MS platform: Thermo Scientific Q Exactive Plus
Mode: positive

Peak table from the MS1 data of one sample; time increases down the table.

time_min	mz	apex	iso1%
6.23	113.964	9.6e5	-
6.24	194.081	7.0e5	11
6.26	340.176	5.3e5	21
6.30	337.176	1.5e6	18
6.30	460.239	6.5e5	19
6.31	474.291	1.9e6	23
6.31	429.233	1.0e6	18
6.33	347.124	7.5e5	19
6.33	323.160	6.6e5	15
6.35	342.176	1.4e6	12
6.35	370.207	5.1e5	15
6.37	192.066	2.0e6	10
6.37	146.060	1.4e6	8
6.46	402.270	2.7e6	19
6.46	536.328	7.4e5	26
6.46	385.243	4.8e5	19
6.47	358.244	6.4e5	19
6.47	359.229	4.3e5	16
6.49	481.262	7.3e5	23
6.49	332.218	6.6e5	15
6.49	312.202	6.1e5	12
6.49	328.233	5.9e5	16
6.49	455.249	5.4e5	22
6.49	400.254	5.3e5	20
6.49	386.202	5.2e5	17
6.50	88.076	3.2e6	-
6.50	355.196	1.1e6	15
6.52	149.060	4.6e5	-
6.53	209.117	4.3e5	-
6.55	227.128	8.1e5	14
6.55	143.070	7.4e5	8
6.55	115.075	5.2e5	-
6.58	342.212	6.6e5	15
6.61	88.076	3.1e6	-
6.61	369.118	2.9e6	17
6.61	177.055	1.7e6	10
6.61	518.317	1.3e6	23
6.61	504.265	7.3e5	20
6.62	473.259	8.8e5	21
6.67	118.086	2.4e6	-
6.70	580.354	7.0e5	34
6.70	481.134	5.4e5	24
6.71	279.171	1.9e6	16
6.74	334.176	4.7e5	20
6.76	446.296	2.0e6	22
6.76	351.108	1.4e6	19
6.76	113.964	1.1e6	-
6.76	525.288	7.6e5	26
6.76	499.275	5.0e5	24
6.76	332.218	4.4e5	19
6.79	164.071	5.1e5	-
6.80	402.270	5.4e5	17
6.85	88.076	3.2e6	-
6.85	627.156	1.0e6	30
6.85	372.259	7.1e5	19
6.85	316.223	4.8e5	18
6.86	399.223	8.5e5	17
6.86	444.280	7.0e5	17
6.86	430.229	5.9e5	17
6.88	562.343	1.1e6	24
6.88	517.285	8.3e5	26
6.88	548.291	7.4e5	24
6.90	186.113	4.3e5	-
6.91	182.081	7.3e5	7
6.92	624.380	5.8e5	30
6.94	134.045	8.3e5	-
6.95	386.239	6.3e5	16
6.96	87.081	4.6e5	-
6.99	89.060	1.2e6	-
6.99	592.390	3.7e6	30
6.99	569.314	9.4e5	24
6.99	274.170	5.3e5	29
7.02	490.322	1.4e6	23
7.04	171.102	4.3e5	10
7.05	118.086	2.4e6	-
7.05	111.080	1.0e6	8
7.06	224.038	6.0e5	-
7.07	561.312	7.0e5	-
7.08	149.060	6.1e5	7
7.09	88.076	3.2e6	-
7.10	100.112	4.8e5	-
7.12	606.369	6.3e5	31
7.12	446.296	4.9e5	20
7.13	592.318	6.5e5	27
7.14	252.143	6.9e5	27
7.16	416.286	6.6e5	19
7.17	443.249	8.5e5	20
7.17	344.207	4.6e5	18
7.18	235.108	3.3e6	12
7.18	280.166	8.7e5	16
7.18	488.307	4.6e5	21
7.19	474.255	5.5e5	19
7.20	481.316	6.4e5	28
7.22	313.210	3.0e6	24
7.22	217.122	2.8e6	21
7.22	636.417	2.1e6	30
7.22	312.217	1.6e6	18
7.22	433.237	1.3e6	18
7.22	613.341	6.0e5	28
7.22	255.087	5.2e5	-
7.23	193.050	6.2e5	12
7.25	470.261	7.2e5	24
7.26	534.348	1.1e6	23
7.26	249.112	4.4e5	-
7.28	430.265	5.4e5	21
7.29	195.065	1.2e6	11
7.29	177.055	6.8e5	11
7.30	291.098	7.6e5	15
7.30	320.199	6.7e5	25
7.30	311.686	4.8e5	32
7.31	307.166	7.7e5	17
7.33	365.233	7.7e5	35
7.34	605.338	6.0e5	30
7.37	636.344	6.5e5	30
7.37	165.102	4.4e5	-
7.39	318.182	5.7e5	-
7.40	641.171	1.3e6	29
7.40	356.228	5.1e5	-
7.40	356.191	4.9e5	13
7.40	347.076	4.9e5	-
7.43	635.385	3.1e6	32
7.43	680.442	1.8e6	34
7.43	349.238	5.1e5	37
7.43	460.311	5.2e5	22
7.45	666.390	4.1e6	32
7.45	316.181	7.5e5	38
7.46	487.275	7.3e5	23
7.47	206.081	2.6e6	11
7.47	251.185	2.4e6	-
7.47	296.243	6.1e5	13
7.48	578.375	6.5e5	30
7.50	131.086	7.3e5	9
7.52	387.246	9.0e5	39
7.55	342.212	3.0e6	29
7.55	333.699	1.7e6	34
7.55	325.186	1.1e6	34
7.55	113.964	1.1e6	-
7.56	307.165	7.4e5	20
7.56	474.291	5.1e5	22
7.56	518.280	4.6e5	25
7.57	88.076	3.1e6	-
7.57	680.370	5.8e5	32
7.61	371.251	2.6e6	33
7.61	679.411	1.9e6	36
7.61	724.469	1.0e6	40
7.61	382.113	8.5e5	17
7.61	362.738	5.6e5	34
7.61	359.713	5.5e5	37
7.63	199.060	1.2e6	-
7.64	710.417	2.7e6	31
7.64	338.194	1.2e6	35
7.64	346.707	8.1e5	31
7.67	659.356	1.0e6	72
7.68	299.113	2.3e6	15
7.68	237.076	9.8e5	12
7.68	409.259	9.6e5	39
7.68	321.095	8.0e5	14
7.68	622.401	5.7e5	28
7.68	504.338	4.4e5	24
7.68	383.243	4.3e5	-
7.70	316.139	6.4e5	13
7.70	193.050	6.2e5	-
7.70	344.171	6.0e5	16
7.70	615.840	5.3e5	79
7.71	531.301	7.4e5	21
7.74	355.712	3.0e6	31
7.74	347.199	1.8e6	34
7.74	378.241	6.0e5	37
7.74	337.176	1.2e6	17
7.76	724.396	5.1e5	30
7.77	371.216	6.3e5	36
7.78	393.264	3.1e6	39
7.78	449.108	2.2e6	26
7.78	89.060	1.1e6	-
7.78	303.050	1.1e6	18
7.78	768.495	8.9e5	35
7.78	723.437	8.4e5	40
7.78	381.726	5.4e5	-
7.78	384.751	5.0e5	41
7.78	400.218	4.8e5	12
7.81	360.207	1.2e6	37
7.81	368.720	6.7e5	30
7.81	562.307	4.7e5	25
7.83	754.443	1.4e6	-
7.85	431.273	1.0e6	45
7.87	253.151	1.2e6	30
7.87	755.446	5.2e5	26
7.91	377.725	3.4e6	36
7.91	369.212	2.1e6	33
7.91	400.254	8.9e5	34
7.93	575.327	6.7e5	25
7.93	569.329	5.0e5	30
7.96	415.277	3.0e6	40
7.96	146.060	1.9e6	7
7.96	393.229	9.3e5	38
7.96	812.521	6.3e5	41
7.96	403.739	4.7e5	42
7.96	767.463	4.6e5	41
7.96	406.764	4.6e5	37
7.97	163.133	6.0e5	9
